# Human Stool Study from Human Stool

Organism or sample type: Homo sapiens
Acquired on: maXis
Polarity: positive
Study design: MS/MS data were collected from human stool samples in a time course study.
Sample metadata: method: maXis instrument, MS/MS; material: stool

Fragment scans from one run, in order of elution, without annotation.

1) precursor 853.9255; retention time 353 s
120.084|37.0 129.102|32.3 136.073|84.1 166.088|29.4 171.149|84.6
172.159|34.0 180.102|40.0 199.144|100.0 200.149|29.0 213.086|23.3
215.100|27.9 253.117|30.4 261.127|37.4 395.233|26.6 401.203|30.9
595.347|23.5 642.808|24.7 673.326|24.3

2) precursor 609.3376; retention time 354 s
124.076|9.6 164.071|4.1 180.102|100.0 181.104|12.0 182.081|5.9
287.138|4.0 303.171|50.7 304.172|10.7 347.165|5.3 359.192|6.2
484.281|7.8 486.265|5.2

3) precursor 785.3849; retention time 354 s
93.046|14.3 110.074|14.6 120.081|33.8 129.101|19.0 136.077|13.3
180.104|55.2 217.119|100.0 218.120|16.8 227.175|15.1 272.133|13.7
303.171|16.4 326.242|16.8 333.151|13.0 337.194|21.7 364.188|18.9
365.196|16.9 419.184|23.0 629.193|13.1

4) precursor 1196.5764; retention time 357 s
136.076|9.2 171.149|9.6 199.144|23.1 231.098|100.0 232.101|12.4
332.148|18.8 362.206|7.6 383.157|7.1 456.215|5.4 749.844|5.3
750.353|4.5 806.383|4.2 874.442|4.3 1015.487|5.6 1196.560|5.1

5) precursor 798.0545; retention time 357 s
120.080|6.5 130.063|5.6 136.075|21.3 137.076|4.4 171.149|16.2
180.103|10.3 199.145|25.1 201.123|5.3 231.098|100.0 232.100|16.4
233.101|5.8 256.142|7.2 261.129|4.5 332.140|5.6 362.210|4.4
383.165|4.4 749.849|5.7 750.358|5.7

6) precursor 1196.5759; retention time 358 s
136.073|8.1 168.098|8.6 171.151|9.6 180.104|9.1 199.117|7.6
199.142|21.2 229.124|7.6 231.096|100.0 232.102|8.1 233.095|8.9
284.136|8.7 332.146|19.3 362.213|9.2 450.230|7.2 474.231|9.5
621.266|6.7 750.355|7.4 1015.968|8.1

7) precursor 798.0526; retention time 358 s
120.082|12.4 129.104|9.7 136.075|18.4 171.146|17.6 180.102|18.5
187.141|10.2 199.143|39.2 230.104|8.8 231.099|100.0 235.138|10.1
252.126|9.3 272.131|9.8 284.147|10.1 289.186|11.1 293.180|9.7
331.148|10.6 349.203|8.8 465.211|10.7

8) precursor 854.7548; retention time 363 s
120.080|19.8 129.102|20.3 136.076|69.4 159.089|16.7 171.149|59.0
185.095|19.7 189.123|27.1 199.143|62.3 201.124|16.6 213.087|91.7
214.090|17.6 256.143|19.4 284.124|79.0 286.135|18.4 362.203|20.2
383.190|33.3 401.202|100.0 402.202|24.2

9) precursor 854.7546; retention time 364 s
120.081|13.2 136.076|50.1 171.079|13.7 171.148|48.3 180.101|14.8
185.091|20.8 187.071|11.7 189.123|18.8 199.142|65.4 213.086|100.0
256.146|12.0 284.125|50.4 285.133|22.6 314.133|20.8 383.192|15.5
401.202|70.1 402.206|20.7 502.254|12.8

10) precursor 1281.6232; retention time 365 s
136.074|10.4 171.149|10.5 185.091|7.6 187.073|6.9 199.145|15.1
213.084|21.3 284.125|18.8 314.140|5.6 362.204|5.1 383.193|6.5
401.203|100.0 402.206|19.4 472.204|5.2 502.250|21.6 503.259|9.3
553.264|5.2 589.285|8.3 1281.635|9.0

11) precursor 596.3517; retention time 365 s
120.079|6.5 178.086|6.2 180.101|19.5 273.157|7.3 281.119|5.7
301.150|9.1 327.172|6.9 343.169|7.6 345.182|69.0 346.185|15.6
466.228|6.8 467.228|7.2 468.239|7.2 469.247|5.9 470.264|100.0
471.269|24.1 544.243|6.1 596.350|29.5

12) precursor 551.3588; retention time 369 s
126.090|8.7 129.097|8.2 166.084|11.0 177.163|6.8 180.102|10.4
299.131|7.0 299.174|37.3 300.182|100.0 301.188|71.9 302.195|17.0
424.258|12.2 425.264|27.7 426.272|68.8 427.277|28.8 441.197|6.5
509.188|6.6 549.348|26.4 551.359|48.1

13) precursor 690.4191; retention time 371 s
120.080|12.3 129.100|15.5 173.128|17.5 180.100|23.5 188.093|10.7
209.091|12.9 247.142|28.6 272.120|10.6 289.157|11.2 296.147|10.7
372.229|44.7 381.214|15.9 398.247|26.0 496.280|19.1 497.278|17.2
621.367|27.7 688.399|12.2 690.422|100.0

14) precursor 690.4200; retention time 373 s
95.048|24.1 120.077|32.4 126.087|23.0 129.101|45.0 130.067|23.2
159.087|25.1 180.102|29.5 181.109|24.7 204.101|23.6 218.141|22.2
233.094|22.8 275.148|24.3 301.152|36.6 360.214|23.0 372.225|27.4
595.342|25.1 621.354|26.1 690.415|100.0

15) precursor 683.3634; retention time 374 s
126.092|14.9 168.099|16.6 180.102|22.5 194.116|35.4 204.099|26.1
220.092|12.6 232.092|26.0 250.104|21.4 266.100|100.0 267.104|14.0
268.114|32.9 303.166|35.9 319.203|16.8 329.183|11.1 333.177|14.5
345.179|10.6 392.192|10.1 631.354|13.6

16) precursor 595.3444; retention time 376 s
137.057|10.9 166.084|20.4 180.096|27.6 285.159|11.0 287.110|9.7
344.167|20.5 345.179|100.0 346.184|28.7 365.172|11.1 368.158|10.6
387.209|13.1 450.163|9.8 470.262|75.7 471.268|44.4 472.264|14.2
499.258|11.7 576.176|9.8 595.346|84.9

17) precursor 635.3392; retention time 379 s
91.974|11.9 168.104|11.6 180.100|52.0 181.102|16.7 202.079|26.2
203.084|10.6 204.063|10.9 206.068|12.8 212.042|11.5 224.132|10.7
301.147|12.2 327.161|12.8 328.164|12.3 331.158|100.0 332.163|31.7
419.219|13.2 513.173|13.2 633.327|12.5

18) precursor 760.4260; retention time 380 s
180.098|8.7 343.163|100.0 344.165|27.7 456.249|5.3 468.249|32.9
469.252|10.8 470.259|4.2 635.355|5.5 758.398|4.3 760.424|25.4

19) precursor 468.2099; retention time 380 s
130.066|22.1 160.074|63.4 180.102|57.7 228.126|19.4 263.129|25.8
267.116|19.6 271.102|33.1 285.118|25.1 287.134|21.5 299.139|25.6
301.154|23.9 331.125|33.3 343.127|34.6 345.164|41.1 391.179|20.9
408.190|100.0 409.191|23.1 468.209|58.7

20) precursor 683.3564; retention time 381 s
110.072|9.3 126.092|11.9 129.102|15.9 159.083|10.4 168.103|8.9
175.062|6.7 180.101|22.2 194.115|31.7 204.102|11.3 220.097|13.4
266.101|100.0 267.103|12.3 268.107|9.3 303.170|32.4 304.168|7.8
319.198|34.8 391.185|13.2 470.266|9.1

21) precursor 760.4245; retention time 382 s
120.077|5.3 129.103|4.1 343.164|100.0 344.169|21.2 456.247|5.6
468.247|33.7 469.249|11.6 760.422|19.9

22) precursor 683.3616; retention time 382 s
120.081|16.2 129.100|9.4 180.101|30.9 185.164|9.0 194.115|33.3
204.101|27.7 220.097|21.1 248.089|11.9 266.100|100.0 267.098|15.9
268.119|15.8 293.188|9.3 303.166|18.2 304.169|10.7 319.196|40.6
350.199|11.6 391.183|15.8 400.110|11.2

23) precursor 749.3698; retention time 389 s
110.070|46.5 120.078|24.6 129.100|49.6 130.061|28.2 136.071|34.9
169.097|24.8 180.099|36.9 185.086|36.1 197.119|27.5 313.058|24.6
332.119|28.4 354.176|29.4 500.220|34.0 606.283|32.8 624.304|100.0
625.294|33.7 747.358|24.6 749.371|88.9

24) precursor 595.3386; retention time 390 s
159.114|14.2 166.084|21.8 180.098|100.0 301.150|16.5 303.164|27.3
304.170|16.2 305.182|33.6 344.170|12.8 345.175|89.0 346.169|14.4
392.046|15.6 430.263|20.7 470.259|99.9 470.322|17.0 471.260|29.6
472.255|19.7 593.427|13.3 595.338|79.8

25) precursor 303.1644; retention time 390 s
120.076|11.3 136.072|10.3 138.088|10.7 150.087|13.8 162.090|13.5
164.070|9.9 166.082|11.8 180.098|32.5 214.103|11.4 215.113|30.2
215.147|10.5 226.108|10.3 227.116|18.7 228.121|13.7 243.145|100.0
244.147|26.2 268.132|10.0 303.169|29.5

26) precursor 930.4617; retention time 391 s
110.069|41.1 120.077|46.7 129.101|61.5 136.074|81.6 180.098|42.6
185.162|32.5 189.116|47.1 199.171|33.5 213.083|100.0 227.172|84.7
263.133|42.1 284.115|70.3 312.228|31.6 326.236|51.7 355.187|31.8
384.195|32.3 401.197|81.3 402.201|45.9

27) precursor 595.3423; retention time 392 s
126.090|8.1 138.091|6.4 166.083|10.4 168.099|12.7 180.099|65.9
181.107|13.0 293.182|7.4 303.165|19.8 305.184|17.4 313.032|6.4
345.177|47.1 346.177|12.9 389.086|6.3 470.260|100.0 471.261|15.1
472.273|7.3 569.280|7.3 595.336|35.7

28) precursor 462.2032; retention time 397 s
103.056|31.8 126.092|19.1 130.065|100.0 130.092|26.7 131.065|16.1
145.102|15.8 160.084|15.2 171.117|17.0 216.110|17.3 273.124|37.5
333.143|34.3 334.142|20.7 343.121|14.4 345.140|25.2 367.310|16.8
387.143|13.6 460.187|14.9 460.312|13.6

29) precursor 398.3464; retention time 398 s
95.088|3.6 98.099|3.6 109.097|4.1 126.089|3.7 145.095|4.2
150.088|6.1 163.078|4.9 168.105|5.9 186.838|3.8 196.118|3.7
245.124|3.7 272.127|4.9 335.249|4.0 336.211|4.4 339.711|3.6
353.178|4.2 361.686|4.4 398.345|100.0

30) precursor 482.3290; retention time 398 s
104.109|37.6 124.999|7.8 149.097|8.6 150.091|10.2 151.038|7.2
166.086|10.4 169.100|7.9 180.105|11.6 181.101|10.0 184.074|100.0
288.124|7.3 289.154|18.3 301.155|8.5 315.234|8.5 316.126|7.5
358.093|7.1 373.101|7.4 480.244|8.7

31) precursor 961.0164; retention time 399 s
110.074|7.1 120.084|9.1 129.105|23.7 136.078|25.9 159.096|6.9
166.065|9.6 186.126|6.8 209.143|7.4 220.109|7.5 231.102|100.0
232.106|11.1 237.138|38.3 238.141|6.3 251.154|7.3 332.151|15.0
350.224|16.7 351.226|7.9 451.274|8.6

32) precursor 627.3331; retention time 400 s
110.074|15.2 126.089|15.9 150.094|58.8 166.072|14.0 168.051|28.4
168.072|15.4 180.105|34.4 210.060|63.7 211.065|15.1 233.163|24.5
275.181|100.0 276.186|38.3 293.189|51.0 294.195|24.0 335.147|85.5
336.147|17.5 502.252|21.6 627.328|20.9

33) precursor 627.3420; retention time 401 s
120.082|21.1 126.095|20.9 150.096|95.5 180.104|24.4 210.062|36.9
211.064|22.9 233.171|21.6 275.184|100.0 276.187|23.1 291.170|24.8
293.195|33.7 329.155|27.6 335.148|57.6 336.150|24.1 343.177|20.6
385.153|19.6 625.418|21.1 627.337|24.9

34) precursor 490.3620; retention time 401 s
107.089|13.8 121.066|16.5 165.092|14.9 215.143|17.1 255.219|24.3
271.212|16.8 273.225|53.9 274.232|21.4 381.293|18.0 383.306|14.2
384.301|16.4 412.331|46.0 413.332|17.2 428.328|25.2 430.342|100.0
431.347|48.0 472.356|22.7 490.364|52.7

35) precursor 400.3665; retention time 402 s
97.077|9.9 109.071|13.1 116.062|7.9 119.090|15.1 139.075|12.0
149.137|9.2 151.146|8.6 156.088|8.4 177.053|8.2 180.102|7.5
200.102|9.1 236.142|12.1 244.180|7.7 283.013|7.7 321.160|8.3
327.238|8.8 398.351|16.3 400.366|100.0

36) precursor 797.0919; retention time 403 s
110.073|100.0 120.082|51.8 129.104|67.4 136.078|21.9 141.105|17.0
159.090|17.2 169.098|21.2 181.107|17.2 185.166|46.1 201.125|16.6
209.105|31.1 212.106|23.4 213.162|24.6 237.131|14.2 298.145|18.5
553.318|16.1 654.367|17.9 767.455|21.0

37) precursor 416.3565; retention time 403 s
119.088|1.9 124.115|2.2 126.129|3.0 135.120|1.6 145.103|2.1
147.118|4.9 159.120|2.5 161.134|20.6 162.139|2.1 163.113|2.3
173.131|2.6 255.214|14.0 256.217|2.1 273.225|21.2 274.230|4.1
398.347|17.9 399.348|5.8 416.359|100.0

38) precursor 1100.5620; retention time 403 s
110.072|42.2 120.079|72.3 129.105|57.0 130.107|28.8 136.078|62.4
159.093|29.3 180.101|55.9 186.078|29.6 186.128|33.9 199.117|28.8
231.098|100.0 254.148|36.3 258.115|28.8 312.145|30.1 355.191|39.5
357.209|30.6 665.357|30.4 816.474|28.8

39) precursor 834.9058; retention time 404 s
110.073|92.1 120.081|100.0 129.104|72.0 136.077|52.4 159.093|43.8
171.113|30.5 181.111|26.1 183.148|22.0 185.166|21.5 212.105|22.3
213.160|28.3 217.138|23.7 237.134|23.3 282.146|24.6 284.129|22.2
298.143|27.8 300.196|22.0 515.287|24.3

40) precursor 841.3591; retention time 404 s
110.074|100.0 120.083|50.4 129.105|62.7 136.078|20.3 141.105|20.9
169.100|24.8 181.109|17.9 185.168|53.8 201.127|18.1 209.106|24.6
212.107|28.0 213.163|42.2 254.153|15.3 270.151|14.8 298.146|20.1
553.319|15.7 654.374|28.0 767.451|21.3

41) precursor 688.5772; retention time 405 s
110.074|100.0 120.083|64.5 129.105|67.9 131.084|13.0 136.079|22.1
141.105|19.2 169.100|25.9 173.132|14.8 181.109|16.5 185.168|38.4
209.107|30.0 212.107|15.8 213.164|20.6 235.124|15.6 237.131|15.4
238.123|15.7 553.322|12.8 654.368|20.8

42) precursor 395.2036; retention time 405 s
107.052|29.6 152.074|5.0 174.093|4.4 229.137|59.1 230.140|9.5
253.137|4.9 271.147|5.8 272.139|4.6 289.160|100.0 290.163|19.6
395.203|4.9

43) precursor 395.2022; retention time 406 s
107.051|35.0 134.063|4.1 152.074|9.5 174.094|5.0 229.137|54.4
230.139|4.3 261.168|4.2 271.149|8.6 272.131|5.2 288.152|4.5
289.158|100.0 290.163|12.2 395.208|4.3

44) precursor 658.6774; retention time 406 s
110.073|100.0 120.083|59.3 129.104|75.0 131.084|12.2 136.078|22.5
141.104|20.0 157.100|13.7 169.100|20.1 173.129|13.1 185.166|21.6
201.126|12.9 209.105|41.0 213.162|15.2 235.124|15.9 237.135|20.4
298.144|13.2 308.180|12.4 654.367|18.5

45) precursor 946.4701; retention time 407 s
110.074|100.0 120.083|44.8 129.104|68.8 136.078|19.2 141.104|22.2
169.099|16.9 185.167|48.1 209.108|26.1 212.108|25.2 213.163|35.5
283.145|12.4 298.144|22.4 300.198|12.1 445.218|15.3 482.184|20.6
654.371|17.6 767.454|19.1 768.456|12.5

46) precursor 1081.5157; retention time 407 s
110.074|100.0 120.083|20.4 129.105|31.0 159.093|15.7 185.168|59.9
213.162|30.0 251.156|15.6 254.158|12.6 270.148|14.1 283.143|16.9
298.143|12.6 428.250|13.5 482.184|27.0 483.180|14.6 553.317|14.5
767.457|15.0 812.448|13.4 1054.598|12.9

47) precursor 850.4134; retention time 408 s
110.074|100.0 120.084|52.8 129.105|92.8 130.071|32.7 136.080|65.7
157.102|22.5 159.096|30.7 185.096|21.6 185.168|39.5 186.128|20.1
201.126|30.1 209.107|28.1 289.160|30.5 298.144|25.9 482.185|26.8
654.373|19.0 767.462|18.9 812.796|23.7

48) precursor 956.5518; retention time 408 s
110.073|100.0 120.083|30.8 129.105|77.7 130.068|45.8 132.083|28.6
136.079|55.6 159.096|39.1 166.065|30.2 169.098|36.0 185.096|29.3
185.166|33.3 212.106|40.7 226.158|29.3 258.148|29.8 284.129|34.0
318.150|26.6 471.280|30.1 473.343|26.3

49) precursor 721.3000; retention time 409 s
110.071|100.0 120.081|59.5 129.101|70.1 136.075|22.5 141.102|21.7
157.132|15.8 159.088|15.9 169.096|21.3 173.127|17.7 181.105|17.2
185.162|28.9 201.122|16.3 209.102|28.9 212.102|17.2 213.159|15.9
237.127|14.7 298.139|19.7 654.354|21.3

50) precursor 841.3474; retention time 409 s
110.071|100.0 120.080|46.3 129.102|61.0 136.076|20.1 141.101|15.9
169.097|26.0 185.164|45.5 186.121|13.4 201.121|14.5 209.102|24.9
212.102|18.6 213.158|23.7 223.155|16.7 237.127|13.2 238.118|12.9
298.139|19.6 654.354|21.3 767.442|15.7

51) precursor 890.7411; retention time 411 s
110.068|100.0 120.077|39.7 129.098|71.3 136.072|18.3 141.096|18.4
159.085|14.4 169.092|18.1 173.122|13.4 181.098|13.8 185.122|14.6
185.158|44.1 209.095|24.2 212.095|21.5 213.152|32.3 226.113|12.6
284.114|14.8 298.128|18.0 654.337|15.4

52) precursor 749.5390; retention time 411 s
110.067|100.0 120.077|75.3 129.098|99.7 131.076|23.7 136.071|34.0
157.092|14.6 159.084|27.0 169.090|16.1 173.121|18.1 181.099|15.8
185.085|16.7 185.158|36.3 209.095|27.3 212.095|15.3 213.150|23.7
237.123|20.9 270.131|14.6 298.127|17.0

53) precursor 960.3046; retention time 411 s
110.067|62.9 120.077|58.3 129.098|100.0 136.070|57.9 159.084|88.3
167.075|21.6 173.087|23.3 185.157|34.0 201.077|23.1 209.092|27.1
212.097|24.9 213.079|41.2 237.125|27.3 251.141|21.8 266.175|21.8
284.112|29.7 325.179|21.9 500.221|33.3

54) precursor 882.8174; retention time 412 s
110.068|84.8 120.076|69.8 129.097|100.0 136.072|69.2 141.098|20.8
159.085|42.3 166.054|25.6 185.082|20.0 185.158|31.8 186.117|24.1
201.115|19.9 209.095|26.6 213.080|23.1 213.153|32.2 237.124|38.2
284.116|25.0 298.129|26.2 451.257|22.3

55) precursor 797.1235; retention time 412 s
110.070|100.0 120.080|53.0 129.101|68.9 136.075|29.9 141.101|15.0
159.087|21.7 169.094|14.3 185.163|29.8 186.122|13.4 201.120|15.5
209.102|21.9 212.100|17.6 213.084|14.7 213.158|14.7 237.130|25.7
284.125|19.8 298.138|17.4 654.348|15.6

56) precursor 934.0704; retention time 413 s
110.070|100.0 120.079|64.8 129.100|73.8 136.074|48.7 156.074|21.4
166.060|26.2 171.075|21.6 171.110|28.3 185.161|32.3 201.121|22.9
213.084|33.5 213.158|20.0 237.134|43.8 251.150|21.2 284.122|43.4
286.134|23.8 298.137|22.9 350.216|25.2

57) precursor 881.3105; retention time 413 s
110.070|100.0 120.080|98.7 129.102|93.8 136.075|59.2 141.101|21.3
156.075|24.4 159.089|44.2 185.091|26.4 185.161|37.1 201.119|31.0
209.099|26.5 213.085|34.4 226.154|20.4 237.131|71.7 240.130|25.4
257.127|22.5 284.125|30.9 350.213|32.8

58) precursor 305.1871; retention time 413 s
106.058|9.2 121.098|16.4 123.095|9.8 131.005|9.6 135.020|10.6
138.087|14.7 149.094|100.0 151.067|9.1 151.114|10.8 157.097|9.2
180.100|15.2 188.078|9.0 189.123|13.6 191.078|10.4 195.099|8.7
199.129|8.8 213.125|9.5 278.212|9.8

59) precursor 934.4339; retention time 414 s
110.070|90.4 120.078|80.0 129.101|100.0 136.074|66.7 159.089|40.5
166.060|35.3 171.111|22.4 185.162|30.4 209.136|25.6 213.084|28.0
220.104|26.9 237.130|58.4 238.121|22.7 240.131|25.6 284.120|56.4
298.133|23.5 319.135|29.6 350.216|46.0

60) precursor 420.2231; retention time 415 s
130.063|29.2 166.084|31.1 167.086|4.6 180.099|13.3 235.118|4.3
253.189|4.7 255.147|10.4 258.028|10.6 286.023|72.6 287.025|11.4
295.141|100.0 296.142|20.6 297.153|6.8 318.049|10.0 385.305|7.4
386.304|5.2 418.356|4.2
